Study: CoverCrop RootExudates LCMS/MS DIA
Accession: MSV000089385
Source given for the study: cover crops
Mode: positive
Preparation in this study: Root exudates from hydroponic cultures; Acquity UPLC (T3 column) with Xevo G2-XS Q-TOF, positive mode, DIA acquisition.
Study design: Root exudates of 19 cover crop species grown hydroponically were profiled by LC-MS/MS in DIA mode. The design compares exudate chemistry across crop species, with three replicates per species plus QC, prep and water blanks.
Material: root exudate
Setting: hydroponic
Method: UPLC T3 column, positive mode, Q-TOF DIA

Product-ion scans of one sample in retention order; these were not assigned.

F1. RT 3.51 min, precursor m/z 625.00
    84.9599 15
    91.0546 7
    95.0858 7
    96.0444 10
    107.0499 6
    108.0809 20
    114.0915 7
    120.0814 5
    135.0804 4
    165.0929 5
    193.0850 4
    201.0474 13
    253.1398 5
    266.1847 6
    279.0942 12
    287.1100 10
    289.1632 6
    292.1917 4
    303.1419 6
    394.2314 100
    395.2350 17
    407.1882 4
    407.2643 6
    433.2048 32
    434.2105 5
    471.3543 4
    479.2853 5
    506.3325 26
    507.3341 5
    539.2674 11

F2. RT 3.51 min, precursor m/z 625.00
    77.0394 5
    84.9602 17
    91.0547 9
    95.0858 10
    96.0450 9
    107.0495 8
    108.0807 19
    112.1130 5
    114.0925 8
    120.0816 5
    127.0740 6
    135.0812 6
    193.0853 5
    201.0478 11
    223.1427 5
    253.1427 6
    266.1845 5
    279.0961 13
    287.1110 14
    289.1626 7
    292.1936 6
    303.1424 7
    319.1731 6
    394.2321 100
    395.2343 17
    407.1904 6
    407.2647 11
    409.1868 6
    433.2050 37
    434.2095 5
    479.2853 7
    506.3325 29
    507.3360 6
    539.1763 11
    539.2693 13
    553.2480 5

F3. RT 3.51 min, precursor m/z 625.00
    77.0382 6
    84.9599 22
    91.0544 11
    95.0864 9
    96.0455 7
    107.0500 10
    108.0815 20
    114.0917 10
    115.0538 5
    120.0824 5
    127.0729 7
    135.0808 6
    165.0912 5
    193.0833 6
    201.0474 16
    223.1434 9
    253.1404 7
    279.0948 17
    287.1113 16
    289.1627 7
    303.1409 6
    319.1740 10
    394.2316 100
    395.2334 17
    407.1895 8
    407.2633 18
    409.1842 9
    433.2051 42
    434.2105 6
    437.2370 9
    479.2844 6
    506.3320 37
    507.3354 6
    539.1763 15
    539.2688 15
    553.2471 5

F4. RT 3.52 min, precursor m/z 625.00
    77.0392 8
    84.9603 23
    91.0547 13
    95.0856 8
    107.0501 8
    108.0806 18
    112.1127 7
    114.0920 8
    127.0735 8
    135.0817 7
    193.0843 7
    201.0474 17
    223.1438 8
    253.1417 7
    279.0956 19
    287.1107 17
    289.1629 10
    303.1414 7
    319.1736 12
    394.2317 100
    395.2338 18
    406.2065 5
    407.1911 11
    407.2633 20
    409.1840 10
    433.2048 40
    434.2084 6
    437.2363 9
    447.1880 5
    471.3553 5
    479.2860 6
    506.3319 41
    507.3373 9
    539.1747 20
    539.2671 16
    553.2469 7

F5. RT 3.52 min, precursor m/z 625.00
    77.0389 6
    84.9597 23
    91.0541 10
    107.0510 8
    108.0811 16
    112.1123 7
    114.0919 8
    127.0723 6
    134.0606 6
    135.0804 7
    201.0477 16
    223.1413 5
    229.1207 5
    253.1416 8
    279.0956 16
    287.1112 20
    289.1622 8
    295.1157 6
    303.1429 9
    319.1730 11
    348.1894 5
    394.2315 100
    395.2357 16
    406.2062 5
    407.1902 14
    407.2631 15
    409.1848 13
    433.2050 36
    434.2089 6
    437.2381 7
    447.1860 6
    506.3317 43
    507.3348 11
    539.1768 12
    539.2685 16
    553.2479 6

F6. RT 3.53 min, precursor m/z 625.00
    77.0394 7
    84.9598 26
    91.0545 11
    107.0493 6
    108.0811 15
    112.1128 7
    114.0918 9
    120.0816 6
    127.0737 7
    134.0609 5
    135.0817 7
    201.0476 16
    229.1190 6
    253.1414 9
    279.0947 18
    287.1108 25
    289.1629 9
    295.1158 7
    303.1427 9
    319.1734 10
    348.1881 6
    394.2316 100
    395.2353 18
    406.2066 5
    407.1908 15
    407.2625 12
    409.1852 14
    433.2053 45
    434.2093 8
    437.2397 5
    447.1857 6
    506.3321 45
    507.3365 10
    539.1754 8
    539.2690 15
    553.2504 6

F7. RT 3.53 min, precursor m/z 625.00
    77.0388 5
    84.9600 23
    91.0547 10
    105.0701 5
    107.0487 5
    108.0814 14
    112.1115 6
    114.0919 8
    115.0550 6
    127.0731 7
    130.0665 4
    135.0811 6
    201.0476 18
    253.1432 9
    265.1081 6
    279.0956 17
    283.1165 4
    287.1112 30
    289.1635 12
    295.1164 7
    303.1417 11
    319.1715 8
    348.1923 7
    394.2319 100
    395.2363 16
    407.1903 15
    407.2637 9
    409.1858 14
    410.1953 5
    433.2051 49
    434.2109 7
    471.3563 5
    506.3328 47
    507.3364 10
    539.2687 17
    553.2502 6

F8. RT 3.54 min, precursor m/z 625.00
    77.0391 5
    84.9600 23
    91.0547 10
    97.9689 5
    107.0493 5
    108.0816 13
    112.1127 9
    114.0913 6
    115.0540 6
    127.0753 6
    135.0803 6
    201.0474 16
    215.1300 6
    253.1424 9
    265.1053 5
    279.0946 16
    287.1107 37
    288.1170 5
    289.1625 15
    295.1165 8
    303.1424 14
    319.1732 7
    361.1470 5
    394.2319 100
    395.2359 17
    407.1901 17
    407.2648 6
    409.1857 14
    410.1955 6
    433.2055 64
    434.2086 10
    471.3531 5
    506.3321 51
    507.3345 12
    539.2695 14
    553.2490 6

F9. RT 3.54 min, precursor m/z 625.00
    77.0392 6
    84.9598 20
    91.0546 9
    108.0815 10
    112.1120 6
    114.0916 7
    115.0554 5
    135.0808 6
    144.0446 5
    201.0471 11
    215.1275 6
    229.0657 5
    229.1177 5
    253.1420 9
    265.1061 5
    279.0962 15
    283.1172 6
    287.1110 32
    289.1635 19
    295.1156 7
    303.1416 11
    319.1725 6
    361.1482 7
    392.1911 6
    394.2323 100
    395.2354 17
    407.1892 17
    407.2638 6
    409.1856 14
    433.2053 61
    434.2093 9
    471.3570 7
    506.3321 47
    507.3354 11
    539.2690 14
    553.2471 5

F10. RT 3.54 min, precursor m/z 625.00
    84.9599 16
    91.0541 6
    108.0812 8
    112.1128 5
    114.0917 8
    115.0551 5
    135.0815 5
    144.0460 5
    201.0470 11
    215.1263 6
    229.1193 5
    253.1415 9
    279.0952 13
    287.1102 23
    289.1634 14
    295.1181 7
    303.1433 8
    319.1722 5
    361.1470 6
    392.1913 5
    393.2079 5
    394.2319 100
    395.2348 17
    407.1902 16
    409.1855 10
    433.2050 52
    434.2091 9
    471.3539 7
    506.3320 41
    507.3359 9
    539.2693 12

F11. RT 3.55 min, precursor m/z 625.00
    84.9599 12
    91.0553 5
    108.0815 6
    112.1129 4
    114.0927 7
    135.0797 4
    144.0457 4
    201.0478 9
    253.1414 7
    279.0949 8
    287.1111 15
    289.1621 9
    295.1161 5
    319.1716 4
    361.1487 5
    393.2104 6
    394.2318 100
    395.2349 18
    407.1902 14
    409.1851 9
    410.1980 4
    433.2050 33
    434.2119 5
    471.3549 5
    506.3322 31
    507.3341 6
    539.2684 8

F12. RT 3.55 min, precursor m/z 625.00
    84.9599 10
    91.0548 4
    108.0808 4
    114.0919 7
    201.0469 6
    215.1278 4
    253.1431 6
    279.0949 7
    287.1111 10
    289.1624 5
    295.1179 4
    393.2095 7
    394.2315 100
    395.2344 19
    407.1900 13
    409.1841 7
    433.2048 19
    506.3317 27
    507.3351 5
    539.2675 6
